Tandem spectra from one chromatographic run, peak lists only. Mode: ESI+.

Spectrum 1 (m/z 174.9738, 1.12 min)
116.0043 <100>
146.0079 <81>
97.9929 <52>
106.9987 <50>
174.9744 <29>
137.0003 <24>
156.9594 <23>
147.0057 <11>
97.9584 <11>
98.9934 <10>
137.9987 <10>
120.9414 <9>
142.9808 <9>
107.1244 <9>

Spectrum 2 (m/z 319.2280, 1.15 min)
162.9725 <100>
240.9858 <76>
319.2252 <32>
180.9840 <32>
164.9711 <9>
116.0067 <9>
229.1273 <8>
182.9755 <8>
222.0103 <8>
161.9767 <7>
282.0173 <7>
203.9989 <7>
163.9807 <7>
194.9064 <6>

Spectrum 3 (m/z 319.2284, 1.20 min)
162.9727 <100>
240.9866 <86>
180.9837 <53>
163.9743 <15>
241.9940 <12>
200.9405 <10>
281.9070 <8>
150.9131 <8>
183.9073 <8>
202.1584 <8>
317.1436 <7>
164.9696 <7>
232.7813 <7>
242.9809 <7>

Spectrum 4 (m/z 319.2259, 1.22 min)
162.9733 <100>
240.9862 <44>
180.9817 <23>
198.9935 <16>
163.9782 <14>
258.9953 <12>
104.9785 <11>
182.0711 <10>
204.0018 <10>
242.9783 <9>
210.1191 <9>
239.9288 <8>
243.7637 <8>
250.1535 <8>

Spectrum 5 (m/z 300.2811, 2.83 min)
300.2778 <100>
140.1427 <32>
235.1680 <15>
162.9755 <15>
239.2408 <14>
257.2475 <12>
95.0822 <11>
179.9640 <11>
230.1408 <11>
264.2380 <11>
277.1587 <11>
223.1328 <10>
263.7333 <10>
192.1350 <10>

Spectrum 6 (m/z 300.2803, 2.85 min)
300.2777 <100>
140.1411 <11>
291.7597 <6>
275.1974 <5>
188.0628 <5>
276.9369 <4>
261.1768 <4>
263.7369 <4>
95.0531 <4>
172.1238 <4>
207.0893 <4>
281.9006 <4>
182.9800 <3>
212.0131 <3>

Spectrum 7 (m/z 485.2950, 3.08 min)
413.2720 <100>
470.2894 <81>
466.3038 <43>
420.6577 <38>
235.1375 <37>
483.1978 <37>
339.8663 <35>
426.7126 <35>
407.2505 <33>
449.4558 <33>
198.1122 <30>
422.0017 <30>
136.9788 <29>
464.8815 <29>

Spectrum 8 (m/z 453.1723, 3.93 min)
453.1673 <100>
318.8684 <4>
365.9064 <4>
379.1939 <4>
312.9185 <4>
366.4091 <3>
320.8297 <3>
373.2027 <3>
295.1520 <3>
410.2604 <3>
320.8582 <3>
189.1260 <3>
388.8861 <3>
414.2570 <3>

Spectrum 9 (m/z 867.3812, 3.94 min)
453.1662 <100>
454.1705 <47>
455.1654 <15>
437.1909 <4>
226.9604 <4>
136.9718 <4>
456.1666 <4>
381.6900 <4>
421.9731 <4>
761.7078 <3>
761.9001 <3>
798.9387 <3>
536.4000 <3>
147.9956 <3>

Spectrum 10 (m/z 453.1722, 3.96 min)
453.1668 <100>
259.0228 <3>
396.1771 <3>
298.1859 <3>
392.1033 <3>
407.2426 <3>
341.1444 <3>
372.8914 <3>
451.2340 <3>
98.9914 <3>
411.9069 <3>
323.2262 <3>
341.2437 <3>
364.1573 <3>

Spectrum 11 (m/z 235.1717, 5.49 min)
235.1680 <100>
179.1065 <14>
202.1159 <5>
107.9645 <5>
130.9940 <5>
173.0939 <5>
216.1658 <5>
223.1180 <5>
162.0706 <5>
141.0195 <4>
123.0166 <4>
170.0075 <4>
186.1055 <4>
197.0271 <4>

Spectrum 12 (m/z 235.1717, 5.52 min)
179.1053 <100>
194.9539 <47>
194.0823 <45>
157.1025 <45>
163.0747 <45>
115.9554 <40>
123.0418 <37>
182.9020 <37>
187.0190 <36>
198.0172 <36>
135.0732 <33>
172.9762 <33>
232.9302 <32>
224.9681 <30>

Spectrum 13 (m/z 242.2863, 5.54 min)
242.2827 <100>
209.1021 <10>
195.1485 <10>
198.1376 <9>
205.1607 <9>
218.0075 <8>
210.1452 <8>
180.9852 <7>
221.0744 <7>
182.8374 <7>
162.9765 <7>
107.9625 <6>
232.8604 <6>
132.9581 <6>

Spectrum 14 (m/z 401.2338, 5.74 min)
383.2186 <100>
399.2082 <27>
271.0942 <23>
384.2216 <21>
187.0407 <11>
309.1456 <10>
259.9527 <9>
140.1393 <9>
202.0933 <8>
187.1115 <8>
340.0720 <8>
226.0858 <8>
256.1736 <8>
269.1363 <8>

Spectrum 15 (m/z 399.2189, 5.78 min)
383.2207 <100>
384.2250 <15>
271.0958 <15>
327.1608 <14>
294.1310 <13>
255.1776 <12>
309.1736 <9>
383.8594 <8>
300.1622 <8>
345.8442 <8>
364.8835 <8>
227.1042 <8>
397.1725 <8>
340.8765 <7>

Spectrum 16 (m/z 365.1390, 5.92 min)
365.1358 <100>
363.2516 <36>
158.9590 <6>
306.1851 <6>
169.1989 <6>
363.3073 <6>
105.0694 <6>
226.9474 <6>
177.0918 <6>
266.9011 <6>
332.1688 <6>
309.2155 <5>
363.2151 <5>
291.2060 <5>

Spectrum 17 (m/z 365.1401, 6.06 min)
365.1351 <100>
363.2489 <12>
158.9616 <11>
324.9034 <9>
100.0777 <8>
226.9457 <8>
279.1972 <7>
282.8741 <7>
363.1767 <7>
210.1251 <7>
319.1319 <6>
322.1326 <6>
251.1243 <6>
287.1649 <6>

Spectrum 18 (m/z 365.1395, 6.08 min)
363.2549 <100>
322.2971 <89>
207.1412 <76>
226.9518 <75>
344.1956 <73>
158.9592 <72>
223.0232 <71>
343.9114 <71>
247.1724 <67>
263.2042 <67>
271.9454 <65>
198.0678 <64>
207.0982 <64>
363.2238 <64>

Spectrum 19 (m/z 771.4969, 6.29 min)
566.8935 <100>
430.9205 <90>
362.9253 <81>
498.9006 <81>
573.3867 <67>
597.1619 <64>
401.2300 <62>
712.7283 <62>
107.9708 <60>
559.7385 <59>
739.1644 <57>
637.2123 <55>
669.7670 <55>
363.2050 <54>

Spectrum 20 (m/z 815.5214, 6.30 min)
648.7593 <100>
714.7382 <100>
752.7268 <100>
617.8282 <98>
432.8072 <94>
389.2634 <92>
535.9305 <92>
534.7792 <90>
392.8371 <86>
669.7052 <82>
578.3299 <80>
718.7131 <80>
769.7110 <80>
717.4225 <78>

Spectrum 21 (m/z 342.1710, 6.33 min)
301.1386 <100>
163.0806 <10>
245.9096 <10>
323.1835 <9>
313.2036 <8>
285.2758 <8>
159.1169 <8>
112.1213 <8>
151.0427 <8>
311.2030 <8>
212.2045 <8>
255.0885 <7>
303.8977 <7>
304.1511 <7>

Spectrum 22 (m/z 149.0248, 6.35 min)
149.0222 <100>
121.0266 <27>
123.9647 <11>
126.0237 <7>
111.1077 <6>
132.0003 <6>
98.9598 <6>
122.0296 <5>
147.0988 <5>
105.9494 <5>
96.9956 <5>
127.0042 <5>
132.9970 <5>
93.0323 <5>

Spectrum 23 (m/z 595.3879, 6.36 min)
317.1145 <100>
595.3848 <81>
301.1382 <28>
317.2051 <27>
319.2232 <22>
319.1178 <22>
317.1762 <10>
318.1201 <10>
462.9055 <10>
414.3261 <10>
123.1137 <9>
510.8521 <9>
284.9295 <9>
319.1641 <9>

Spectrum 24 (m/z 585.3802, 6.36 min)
301.1416 <100>
302.1421 <30>
303.1467 <22>
307.2252 <20>
304.1481 <19>
305.2465 <10>
307.1558 <8>
468.8295 <8>
308.2256 <8>
543.8194 <7>
306.2100 <7>
309.2713 <7>
165.9345 <7>
305.1305 <6>

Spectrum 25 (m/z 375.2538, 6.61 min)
375.2485 <100>
177.0996 <8>
315.1940 <7>
201.1580 <7>
240.9229 <7>
275.2043 <7>
329.1975 <7>
158.9666 <6>
204.1443 <6>
236.7643 <6>
373.2483 <6>
165.0872 <6>
277.1425 <6>
289.2159 <6>

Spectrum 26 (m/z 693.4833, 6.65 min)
693.4745 <100>
301.1424 <15>
325.2154 <12>
387.2436 <12>
419.1845 <12>
605.4486 <11>
592.2594 <11>
424.9001 <9>
595.9852 <9>
333.1960 <9>
455.2932 <9>
653.0547 <9>
544.8318 <8>
323.1870 <8>

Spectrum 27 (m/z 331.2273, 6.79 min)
331.2248 <100>
175.1075 <16>
147.1170 <14>
249.2223 <13>
329.1578 <12>
125.1027 <11>
164.0816 <11>
295.2726 <10>
133.1074 <10>
136.0489 <10>
215.1372 <9>
137.1049 <9>
329.2014 <9>
169.1213 <9>

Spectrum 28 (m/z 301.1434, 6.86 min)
301.1403 <100>
236.8961 <8>
121.1015 <8>
258.2487 <8>
173.1299 <8>
155.1480 <7>
187.9895 <7>
255.1779 <7>
264.0898 <7>
268.1385 <7>
243.2238 <7>
234.1319 <7>
297.0601 <7>
233.1371 <7>

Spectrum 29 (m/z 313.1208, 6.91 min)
313.1167 <100>
155.1050 <11>
277.1420 <10>
255.1569 <9>
311.2473 <8>
156.1065 <7>
296.1520 <5>
95.0882 <4>
232.8547 <4>
157.1177 <4>
176.0844 <4>
113.0570 <4>
107.0876 <4>
295.1938 <4>

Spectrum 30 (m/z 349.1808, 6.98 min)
349.1769 <100>
300.9007 <11>
265.2747 <8>
277.9250 <8>
235.0066 <8>
315.8940 <7>
185.8370 <7>
347.2540 <7>
319.2101 <7>
269.1724 <7>
291.0799 <7>
163.1138 <6>
324.9608 <6>
259.1289 <6>

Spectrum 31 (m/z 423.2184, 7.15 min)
423.2145 <100>
295.1917 <14>
366.9204 <7>
406.0110 <6>
313.1124 <6>
347.2189 <6>
349.2058 <6>
398.0140 <6>
288.9245 <5>
290.9209 <5>
171.1202 <5>
373.1610 <5>
257.0666 <5>
390.2380 <5>

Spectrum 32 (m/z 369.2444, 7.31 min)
367.2778 <100>
203.1475 <68>
298.9431 <57>
309.2176 <53>
107.0855 <52>
129.0537 <47>
259.1899 <46>
144.9225 <45>
211.1391 <45>
311.2315 <45>
367.2324 <45>
339.8230 <44>
341.2333 <44>
199.1449 <43>

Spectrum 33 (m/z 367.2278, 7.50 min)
367.2237 <100>
263.8826 <10>
118.0394 <9>
102.0928 <9>
181.1567 <8>
113.0569 <8>
298.2825 <8>
365.1002 <8>
82.9583 <7>
231.1325 <7>
350.2591 <7>
324.1791 <7>
331.1503 <7>
342.2375 <7>

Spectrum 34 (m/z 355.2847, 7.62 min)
355.2814 <100>
288.9171 <30>
353.1731 <21>
177.1279 <18>
353.2212 <17>
190.0196 <12>
292.9034 <11>
336.2148 <11>
107.0834 <10>
151.1138 <10>
178.1290 <10>
276.9438 <10>
213.1973 <10>
304.9084 <10>

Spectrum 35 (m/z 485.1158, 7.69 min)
485.1110 <100>
289.1786 <6>
323.2159 <6>
482.7828 <6>
158.9641 <6>
174.0958 <5>
279.0841 <5>
220.9295 <5>
284.8857 <5>
219.1404 <5>
311.2421 <5>
229.1699 <5>
329.2552 <5>
446.0661 <4>

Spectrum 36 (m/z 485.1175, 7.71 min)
485.1133 <100>
179.1079 <2>
482.3056 <2>
438.8239 <2>
446.8612 <2>
482.8182 <2>
149.0608 <2>
385.2312 <2>
377.2206 <2>
284.8796 <1>
335.8647 <1>
465.3976 <1>
249.1822 <1>
310.9120 <1>

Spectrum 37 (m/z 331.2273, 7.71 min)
331.2246 <100>
171.1358 <10>
177.0919 <10>
199.1505 <9>
119.1079 <8>
303.2253 <8>
171.1150 <8>
191.0362 <8>
264.9669 <8>
157.1027 <7>
107.0834 <7>
197.1277 <7>
199.1167 <7>
267.2054 <7>

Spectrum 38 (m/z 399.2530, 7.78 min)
399.2501 <100>
353.2097 <81>
381.2404 <25>
382.2411 <23>
312.2068 <20>
272.1743 <16>
271.1641 <16>
324.2228 <16>
251.1374 <15>
231.1354 <14>
357.2037 <13>
397.2380 <13>
232.1490 <12>
273.1812 <11>

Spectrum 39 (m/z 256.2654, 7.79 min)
256.2639 <100>
214.0093 <8>
196.1372 <8>
169.9223 <7>
166.0811 <7>
224.0650 <7>
216.9337 <7>
106.0644 <7>
157.1004 <7>
175.9683 <7>
208.1481 <7>
116.1036 <6>
195.1434 <6>
242.8859 <6>

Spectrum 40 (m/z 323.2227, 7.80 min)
323.2188 <100>
321.2378 <8>
153.1242 <7>
161.0916 <6>
133.0982 <6>
226.9518 <6>
170.9536 <6>
227.0687 <5>
321.2090 <5>
137.0979 <5>
291.1587 <5>
312.0395 <5>
211.0899 <5>
169.1006 <4>

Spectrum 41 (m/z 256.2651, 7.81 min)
256.2634 <100>
217.9430 <12>
102.0908 <11>
237.1105 <11>
147.1183 <10>
101.0758 <10>
238.1936 <10>
159.1147 <7>
232.9304 <7>

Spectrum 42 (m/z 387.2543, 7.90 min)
299.1616 <100>
387.2511 <96>
258.1581 <72>
217.1184 <36>
369.2387 <30>
300.1618 <27>
259.1589 <26>
385.2278 <16>
275.1642 <15>
301.1735 <14>
271.1715 <13>
218.1248 <12>
287.1615 <11>
257.1475 <11>

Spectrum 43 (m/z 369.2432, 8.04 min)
369.2403 <100>
309.2194 <17>
93.0669 <8>
131.0852 <6>
334.8621 <6>
367.2346 <6>
138.0877 <5>
259.1246 <5>
265.2000 <5>
303.8909 <5>
147.0639 <5>
232.9910 <5>
301.1319 <5>
308.2119 <5>

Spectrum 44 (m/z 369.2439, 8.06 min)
369.2399 <100>
311.2353 <11>
312.2367 <3>
367.2249 <2>
143.0809 <2>
269.2735 <2>
313.1876 <2>
218.1221 <2>
304.9987 <2>
313.2498 <2>
119.0839 <2>
354.0462 <2>
284.2112 <2>
355.0618 <2>

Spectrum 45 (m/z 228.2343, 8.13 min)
228.2315 <100>
181.9586 <9>
213.1393 <8>
130.1640 <8>
111.1184 <7>
210.2131 <7>
175.1163 <6>
149.0972 <6>
169.0204 <6>
211.9496 <6>
116.9715 <6>
221.1486 <6>
161.0614 <5>
100.9538 <5>

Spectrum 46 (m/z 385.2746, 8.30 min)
385.2693 <100>
383.2598 <20>
259.1255 <15>
168.1442 <11>
172.1108 <10>
130.1253 <10>
219.0949 <9>
167.0749 <9>
313.1759 <8>
351.2380 <8>
382.2544 <8>
232.1411 <8>
343.2396 <8>
346.1773 <8>

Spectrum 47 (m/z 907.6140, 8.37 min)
465.2955 <100>
466.2985 <24>
226.9480 <12>
467.3024 <12>
506.3263 <9>
484.3058 <6>
829.1828 <6>
838.9947 <6>
243.9504 <6>
824.3242 <6>
465.5346 <6>
544.4698 <5>
798.2421 <5>
387.2437 <5>

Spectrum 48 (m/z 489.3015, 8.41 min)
489.2975 <100>
288.9221 <10>
356.1691 <8>
145.0614 <7>
449.0977 <7>
486.1156 <7>
238.9293 <7>
453.7663 <7>
434.2369 <7>
123.0630 <6>
240.8703 <6>
226.9487 <6>
260.1487 <6>
275.1250 <6>

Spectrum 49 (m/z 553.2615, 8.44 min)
553.2546 <100>
419.1821 <10>
281.2131 <5>
529.9762 <5>
174.0305 <4>
418.8806 <4>
536.3273 <4>
457.2116 <4>
288.9106 <4>
374.7045 <4>
469.1147 <4>
273.1480 <4>
349.8423 <4>
438.2196 <4>

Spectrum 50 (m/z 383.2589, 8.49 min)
383.2544 <100>
342.2246 <5>
337.0656 <4>
352.2062 <4>
245.9285 <4>
142.0188 <4>
211.1650 <3>
178.1104 <3>
379.0123 <3>
172.8899 <3>
199.0970 <3>
214.9212 <3>
381.1969 <3>
331.2193 <3>

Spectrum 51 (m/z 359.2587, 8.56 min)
359.2562 <100>
301.2182 <15>
283.2083 <6>
99.0888 <5>
169.0983 <5>
216.1488 <5>
262.2368 <5>
317.2068 <5>
265.2006 <5>
185.9540 <5>
277.0834 <5>
342.1277 <5>
339.8601 <4>
131.0832 <4>

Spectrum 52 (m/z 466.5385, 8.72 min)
466.5345 <100>
463.2859 <14>
464.2791 <13>
267.1390 <10>
90.9765 <10>
362.8908 <9>
463.8149 <9>
288.1646 <9>
242.2874 <8>
464.7756 <8>
123.9435 <8>
283.0452 <8>
464.2094 <8>
194.9320 <8>

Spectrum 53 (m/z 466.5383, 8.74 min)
466.5337 <100>
385.2672 <18>
444.1602 <8>
237.1045 <7>
214.2654 <7>
228.2641 <7>
464.2307 <7>
215.1199 <6>
464.4537 <6>

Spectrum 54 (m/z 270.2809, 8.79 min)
270.2797 <100>
252.9636 <8>
173.1388 <8>
141.1262 <7>
247.8646 <6>
205.0441 <5>
231.0662 <5>
174.9900 <5>
179.9721 <5>
185.0837 <5>

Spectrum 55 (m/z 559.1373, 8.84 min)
559.1295 <100>
288.9190 <10>
433.2793 <4>
305.8857 <4>
226.9516 <4>
227.9542 <4>
424.8978 <4>
215.0641 <4>
302.2139 <4>
557.3395 <4>
216.9274 <4>
292.2428 <4>
427.7457 <4>
481.1573 <4>

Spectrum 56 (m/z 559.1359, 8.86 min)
559.1307 <100>
555.8654 <11>
356.9096 <10>
498.7614 <10>
158.9641 <9>
357.2895 <9>
363.1938 <8>
495.3314 <8>
557.3821 <8>
330.1480 <8>
513.8577 <8>
177.0231 <7>
292.1478 <7>
288.9207 <7>

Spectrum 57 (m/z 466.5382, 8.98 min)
466.5345 <100>
408.2243 <18>
242.2825 <9>
352.1458 <9>
215.2570 <9>
194.9763 <9>
264.9281 <9>
301.2047 <8>
385.2609 <8>
409.2339 <8>
423.1728 <8>
394.2312 <8>
447.2905 <7>
258.8920 <7>

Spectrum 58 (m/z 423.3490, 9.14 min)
423.3451 <100>
288.9231 <10>
179.1427 <6>
313.2126 <6>
314.2092 <6>
370.0421 <6>
383.2011 <6>
220.9375 <5>
209.0822 <5>
309.8567 <5>
359.1845 <5>
150.9720 <5>
193.0082 <5>
379.0785 <5>

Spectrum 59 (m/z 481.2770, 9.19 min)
448.2746 <100>
449.2755 <38>
439.1306 <18>
441.1277 <17>
449.3382 <15>
407.1964 <12>
230.9236 <10>
449.7558 <10>
451.2766 <10>
242.1042 <9>
327.1853 <9>
450.2746 <9>
345.2003 <9>
425.2346 <9>

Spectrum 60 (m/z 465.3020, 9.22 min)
432.2956 <100>
417.2745 <45>
214.2637 <40>
465.2964 <38>
391.2268 <38>
111.0806 <35>
432.5299 <34>
392.2438 <31>
462.1227 <31>
463.2701 <31>
463.1330 <30>
343.2729 <29>
432.3561 <29>
451.1965 <28>

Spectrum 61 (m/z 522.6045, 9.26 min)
203.0567 <100>
362.8754 <96>
320.8589 <87>
373.7959 <87>
391.2809 <82>
413.0032 <80>
184.8914 <78>
470.8148 <78>
254.8728 <75>
447.2864 <71>
368.8982 <67>
327.9206 <65>
456.8330 <65>
489.2993 <65>

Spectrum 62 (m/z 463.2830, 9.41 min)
463.2772 <100>
242.2893 <68>
390.7223 <47>
288.9185 <38>
460.2744 <37>
432.2905 <35>
234.1321 <34>
387.2836 <34>
461.3044 <33>
363.2852 <32>
395.2240 <32>
434.3164 <32>
228.9052 <27>
243.1340 <27>

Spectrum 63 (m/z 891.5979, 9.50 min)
465.2748 <100>
466.2768 <60>
408.2057 <34>
467.2683 <28>
409.2103 <17>
463.2773 <11>
226.9549 <9>
788.2428 <8>
467.5269 <8>
448.3014 <8>
394.2471 <7>
200.9599 <7>
464.2855 <7>
761.2811 <7>

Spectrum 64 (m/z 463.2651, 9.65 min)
463.2639 <100>
226.9504 <82>
242.2838 <67>
219.1019 <65>
228.9227 <65>
428.7339 <63>
168.9814 <58>
286.8444 <57>
460.3612 <54>
214.2504 <53>
184.0774 <51>
193.0189 <49>
461.1901 <48>
179.0011 <46>

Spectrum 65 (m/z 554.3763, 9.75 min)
554.3698 <100>
205.0898 <11>
169.0672 <8>
191.0722 <8>
543.8779 <8>
552.3857 <8>
551.9226 <8>
336.2665 <8>
221.1075 <8>
551.3475 <8>
317.1729 <7>
327.6795 <7>
552.4227 <7>
552.6379 <7>

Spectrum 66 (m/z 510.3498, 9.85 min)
510.3439 <100>
508.5804 <86>
308.8886 <14>
508.8082 <11>
474.2975 <9>
144.0756 <9>
226.9488 <9>
410.4699 <9>
270.3133 <8>
199.9911 <8>
170.0518 <8>
463.0990 <8>
487.8254 <7>
373.2062 <7>

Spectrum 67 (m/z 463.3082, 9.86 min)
419.3021 <100>
329.2361 <62>
405.2616 <40>
193.0109 <38>
385.2648 <35>
438.3195 <33>
158.9115 <32>
400.2328 <32>
421.2915 <32>
416.3629 <30>
426.1603 <30>
448.3224 <30>
341.2516 <29>
399.2778 <29>

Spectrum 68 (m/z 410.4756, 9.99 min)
410.4700 <100>
214.2481 <10>
220.9447 <9>
281.2201 <9>
408.1923 <8>
169.0155 <8>
133.0961 <8>
352.1770 <7>
140.9537 <7>
323.2272 <7>
204.9502 <7>
159.1100 <7>
371.1575 <6>
329.2269 <6>

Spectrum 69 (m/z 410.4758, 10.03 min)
410.4717 <100>
96.0806 <11>
328.9846 <10>
408.4290 <10>
302.0135 <10>
226.9458 <10>
171.0032 <9>
276.9472 <9>
281.1696 <9>
184.8859 <8>
201.1722 <8>
344.2288 <8>
186.2225 <8>
301.1460 <8>

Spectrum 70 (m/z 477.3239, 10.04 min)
399.2857 <100>
252.8780 <81>
375.3712 <67>
154.0542 <65>
474.8135 <52>
475.3377 <50>
228.2690 <49>
242.2841 <49>
388.2003 <49>
135.0502 <48>
153.0553 <47>
222.1116 <45>
255.9064 <44>
184.8913 <42>

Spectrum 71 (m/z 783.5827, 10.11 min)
393.2976 <100>
413.2664 <58>
394.2986 <30>
414.2683 <25>
158.9635 <9>
301.1391 <8>
395.3057 <5>
226.9486 <5>
415.2740 <4>
616.9442 <3>
410.4673 <3>
455.2959 <3>
314.8518 <3>
392.3199 <3>

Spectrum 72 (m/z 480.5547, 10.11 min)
413.2650 <100>
480.5496 <98>
414.2700 <25>
226.9491 <14>
334.0802 <10>
415.2614 <10>
414.9878 <10>
420.2957 <10>
254.2823 <9>
427.2362 <8>
441.2835 <8>
455.3966 <8>
200.9551 <8>
341.0278 <8>

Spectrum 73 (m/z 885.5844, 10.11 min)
495.3012 <100>
413.2655 <57>
494.5654 <43>
496.3039 <31>
495.5711 <15>
414.2739 <14>
496.5674 <8>
410.4708 <8>
226.9470 <7>
301.1403 <6>
536.3229 <5>
885.5724 <5>
415.2681 <4>
883.5817 <4>

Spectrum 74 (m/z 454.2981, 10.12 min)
413.2664 <100>
414.2682 <39>
415.2655 <13>
452.3728 <8>
301.1774 <6>
425.2888 <5>
451.3791 <5>
452.7883 <5>
248.8653 <5>
341.2373 <4>
182.8970 <4>
184.8916 <4>
315.1485 <4>
320.8607 <4>

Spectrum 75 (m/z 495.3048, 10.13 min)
495.2996 <100>
226.9484 <16>
362.9252 <6>
413.2623 <6>
242.2982 <5>
446.8153 <5>
464.7370 <5>
287.7930 <5>
430.9095 <5>
263.1560 <4>
288.9185 <4>
411.3063 <4>
492.5498 <4>
158.9587 <4>

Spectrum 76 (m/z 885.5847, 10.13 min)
495.2998 <100>
494.5662 <48>
496.3025 <48>
413.2648 <44>
495.5684 <30>
536.3210 <19>
226.9527 <14>
414.2695 <13>
301.1497 <7>
410.4776 <7>
545.3349 <6>
677.4390 <6>
833.2296 <6>
497.3084 <6>

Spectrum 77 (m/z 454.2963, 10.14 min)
413.2657 <100>
414.2701 <16>
451.3775 <13>
452.3809 <11>
416.2862 <4>
189.0143 <4>
184.8843 <4>
358.8830 <4>
210.1081 <4>
384.1565 <4>
415.2732 <4>
451.2353 <4>
378.2073 <3>
452.5130 <3>

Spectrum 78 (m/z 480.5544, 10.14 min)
480.5487 <100>
413.2674 <52>
149.9930 <9>
312.1664 <8>
244.2929 <7>
414.2657 <7>
415.2757 <7>
201.0623 <7>
172.1112 <7>
222.1444 <7>
200.0955 <6>
444.2905 <6>
463.8193 <6>
309.9374 <6>

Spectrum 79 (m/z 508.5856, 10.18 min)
508.5821 <100>
226.9491 <30>
413.2665 <17>
409.2746 <13>
188.1097 <13>
256.3038 <10>
157.0131 <10>
346.7968 <10>
447.2994 <9>
169.1940 <9>
250.8820 <9>
506.3356 <9>
243.9416 <9>
378.9006 <9>

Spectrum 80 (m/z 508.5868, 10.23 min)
508.5826 <100>
226.9488 <12>
360.2564 <9>
256.2758 <9>
246.8814 <8>
232.1231 <8>
492.5477 <8>
371.1584 <8>
467.0520 <8>
284.3351 <7>
347.2486 <7>
475.3123 <7>
397.2520 <7>
293.2783 <7>

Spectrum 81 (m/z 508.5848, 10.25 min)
508.5808 <100>
226.9533 <13>
256.2594 <11>
306.8893 <11>
243.9445 <10>
371.1629 <10>
409.7656 <9>
326.3331 <9>
227.9605 <9>
489.3433 <9>
337.0513 <8>
451.8102 <8>
285.2560 <8>
492.5537 <8>

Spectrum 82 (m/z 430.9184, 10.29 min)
226.9514 <100>
109.1018 <11>
158.9624 <11>
161.0208 <9>
227.0686 <9>
311.2997 <8>
428.3839 <7>
362.2838 <7>
194.9984 <6>
159.9895 <6>
321.1367 <6>
362.9281 <6>
428.3139 <6>
257.8968 <6>

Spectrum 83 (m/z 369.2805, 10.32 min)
369.2763 <100>
184.8878 <13>
252.8752 <12>
335.2344 <9>
301.2086 <9>
205.1184 <8>
367.2452 <8>
320.8664 <8>
255.8685 <8>
351.2065 <7>
319.3423 <6>
352.3227 <6>

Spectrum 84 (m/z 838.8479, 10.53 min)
226.9506 <100>
566.8891 <39>
702.8649 <33>
362.9301 <29>
430.9170 <26>
634.8786 <23>
158.9579 <21>
494.5568 <18>
228.9592 <13>
600.8305 <12>
337.1390 <12>
144.0135 <11>
295.0056 <11>
363.9302 <11>

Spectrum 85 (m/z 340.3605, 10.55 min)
340.3561 <100>
180.0736 <5>
338.3313 <5>
273.1782 <4>
269.2674 <4>
226.9490 <4>
202.9774 <3>
337.7679 <3>
292.0868 <3>
338.2949 <3>

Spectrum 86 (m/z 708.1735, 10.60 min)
708.1682 <100>
226.9533 <63>
706.5412 <33>
158.9634 <26>
200.9505 <22>
570.3708 <22>
643.1168 <22>
569.3654 <21>
299.1089 <21>
437.1379 <20>
216.9193 <20>
447.3462 <19>
545.1729 <19>
354.8342 <19>

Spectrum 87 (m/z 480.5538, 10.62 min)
480.5500 <100>
441.2939 <17>
226.9614 <10>
442.3111 <10>
230.9333 <8>
139.1519 <7>
259.0141 <7>
172.1191 <7>
228.2764 <6>
478.3988 <6>
399.9587 <6>
436.8671 <6>
301.2155 <6>
477.2416 <6>

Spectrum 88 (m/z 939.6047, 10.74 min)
939.5911 <100>
522.5956 <34>
226.9516 <32>
523.6000 <15>
566.8930 <9>
438.4984 <8>
430.9166 <8>
294.9298 <7>
441.2921 <7>
524.5961 <7>
353.1028 <7>
283.2568 <6>
472.9150 <6>
492.1420 <6>

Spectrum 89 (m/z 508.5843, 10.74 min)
508.5771 <100>
441.3014 <16>
306.8912 <15>
506.5698 <8>
285.2992 <8>
256.2631 <7>
371.1580 <6>
320.8761 <6>
135.8746 <6>
402.1656 <6>
464.8988 <6>
253.2860 <5>
470.9175 <5>
505.0342 <5>

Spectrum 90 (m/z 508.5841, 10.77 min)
508.5805 <100>
441.2932 <21>
256.3042 <15>
256.2612 <15>
442.2957 <14>
306.9377 <11>
226.9497 <11>
466.5184 <9>
448.2671 <8>
309.1769 <8>
270.2770 <8>
301.2078 <8>
336.8024 <7>
397.1366 <7>

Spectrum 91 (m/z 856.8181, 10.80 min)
441.2989 <100>
438.5062 <47>
226.9491 <45>
442.2990 <24>
582.8629 <14>
583.8820 <13>
482.3236 <11>
524.8163 <10>
231.0996 <10>
389.3152 <10>
440.5203 <9>
216.9249 <9>
332.1404 <8>
430.9193 <8>

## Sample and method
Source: Cyanobacteria
Instrument: maXis
Preparation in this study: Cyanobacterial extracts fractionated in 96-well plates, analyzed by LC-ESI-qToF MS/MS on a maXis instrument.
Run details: method: LC-ESI-qToF MS/MS, maXis
Title: Cyanobacteria
